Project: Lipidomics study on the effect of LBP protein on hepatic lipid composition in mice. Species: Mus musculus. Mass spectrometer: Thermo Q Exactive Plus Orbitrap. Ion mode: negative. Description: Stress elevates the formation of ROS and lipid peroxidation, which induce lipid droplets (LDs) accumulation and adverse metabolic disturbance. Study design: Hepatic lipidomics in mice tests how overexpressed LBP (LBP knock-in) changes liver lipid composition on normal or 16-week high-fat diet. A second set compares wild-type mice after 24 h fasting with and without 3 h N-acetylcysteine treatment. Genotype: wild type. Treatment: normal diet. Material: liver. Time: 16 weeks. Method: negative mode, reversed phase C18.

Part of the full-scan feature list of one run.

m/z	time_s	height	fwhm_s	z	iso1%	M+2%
490.8203	1020	3.5e4	11	-	-	-
527.3916	1021	6.7e4	34	-	-	-
215.0278	1021	4.5e4	59	-	-	-
253.1791	1021	3.6e4	41	-	-	-
339.1976	1021	3.6e4	48	-	-	-
262.1358	1021	3.5e4	48	-	-	-
471.3295	1022	1.3e5	99	1	34	-
362.7339	1022	7.7e4	10	-	-	-
267.1947	1022	6.3e4	105	-	-	-
215.0655	1022	5.9e4	26	-	-	-
299.9585	1022	5.5e4	36	-	-	-
275.8778	1022	5.4e4	46	-	-	-
230.9540	1022	5.0e4	8	-	-	-
283.1530	1022	3.5e4	53	-	-	-
329.1584	1022	3.2e4	13	-	-	-
216.0050	1024	1.9e5	156	-	-	-
361.1609	1024	1.6e5	5	-	-	-
221.0229	1024	1.3e5	31	-	-	-
214.9982	1024	1.2e5	200	-	-	-
285.9065	1024	9.3e4	57	-	-	-
344.1330	1024	9.1e4	36	-	-	-
457.3140	1024	8.5e4	36	-	-	-
214.9922	1024	5.8e4	93	-	-	-
225.9582	1024	5.6e4	31	-	-	-
312.2242	1024	5.5e4	14	-	-	-
336.9394	1024	4.3e4	5	-	-	-
271.1534	1024	3.7e4	85	-	-	-
259.0343	1024	3.4e4	12	-	-	-
231.1220	1024	3.3e4	44	-	-	-
230.0472	1025	4.6e4	66	-	-	-
232.0428	1025	3.7e4	11	-	-	-
282.2500	1025	3.5e4	70	-	-	-
317.1582	1025	3.4e4	55	-	-	-
205.0701	1025	3.4e4	12	-	-	-
208.9425	1026	4.6e4	14	-	-	-
295.1529	1026	3.6e4	63	-	-	-
598.8500	1028	5.3e4	15	-	-	-
504.8613	1028	5.0e4	15	-	-	-
205.0237	1028	4.0e4	24	-	-	-
262.8044	1028	3.9e4	25	-	-	-
265.9489	1028	3.8e4	75	-	-	-
590.1793	1028	3.7e4	22	-	-	-
342.2344	1028	3.7e4	12	-	-	-
499.3258	1028	3.3e4	29	-	-	-
415.1068	1028	3.2e4	31	-	-	-
520.9068	1029	2.1e5	14	-	-	-
442.8911	1029	2.1e5	14	-	-	-
446.9031	1029	1.4e5	16	-	-	-
500.8491	1029	7.7e4	14	-	-	-
452.8465	1029	5.5e4	11	-	-	-
232.9129	1029	4.1e4	62	-	-	-
391.8938	1029	3.8e4	11	-	-	-
877.6587	1031	1.3e5	30	1	69	39
380.2689	1031	6.5e4	110	-	-	-
323.9069	1031	4.1e4	10	-	-	-
588.8211	1031	4.1e4	10	-	-	-
536.8801	1031	4.1e4	11	-	-	-
714.8394	1031	4.0e4	8	-	-	-
570.8339	1031	3.4e4	8	-	-	-
456.8103	1031	3.2e4	7	-	-	-
374.9040	1032	2.0e5	59	-	-	-
588.8945	1032	1.0e5	14	-	-	-
443.8626	1032	7.4e4	47	-	-	-
656.8808	1032	5.4e4	16	-	-	-
646.8529	1032	4.9e4	11	-	-	-
579.2385	1032	4.2e4	12	-	-	-
636.8233	1032	4.1e4	11	-	-	-
469.9099	1032	4.0e4	45	-	-	-
510.8781	1033	1.5e5	14	-	-	-
298.8526	1033	7.1e4	11	-	-	-
568.8366	1033	5.6e4	12	-	-	-
330.8653	1033	5.3e4	97	-	-	-
388.8231	1033	5.0e4	10	-	-	-
552.1169	1033	4.4e4	8	-	-	-
458.8641	1033	4.3e4	8	-	-	-
272.8336	1033	4.0e4	26	-	-	-
288.8565	1033	3.9e4	11	-	-	-
571.8659	1033	3.5e4	12	-	-	-
501.8211	1033	3.3e4	10	-	-	-
375.8754	1035	7.8e4	51	-	-	-
512.8752	1035	6.6e4	10	-	-	-
434.8595	1035	5.6e4	77	-	-	-
502.8461	1035	5.2e4	10	-	-	-
520.8336	1035	4.5e4	11	-	-	-
230.8979	1035	4.4e4	11	-	-	-
459.8805	1035	3.6e4	11	-	-	-
221.9008	1035	3.3e4	22	-	-	-
398.8521	1036	6.5e4	29	-	-	-
215.0307	1036	4.2e4	20	-	-	-
378.7943	1036	3.2e4	19	-	-	-
300.9000	1037	4.7e4	48	-	-	-
253.1426	1037	3.8e4	190	-	-	-
496.7514	1037	3.6e4	78	-	-	-
375.7112	1039	2.4e5	12	-	-	-
377.7081	1039	1.5e5	11	-	-	-
294.1772	1039	8.8e4	169	-	-	-
285.7731	1039	6.7e4	9	-	-	-
221.1528	1039	6.2e4	35	-	-	-
301.5420	1039	6.0e4	19	-	-	-
257.2103	1039	4.9e4	37	-	-	-
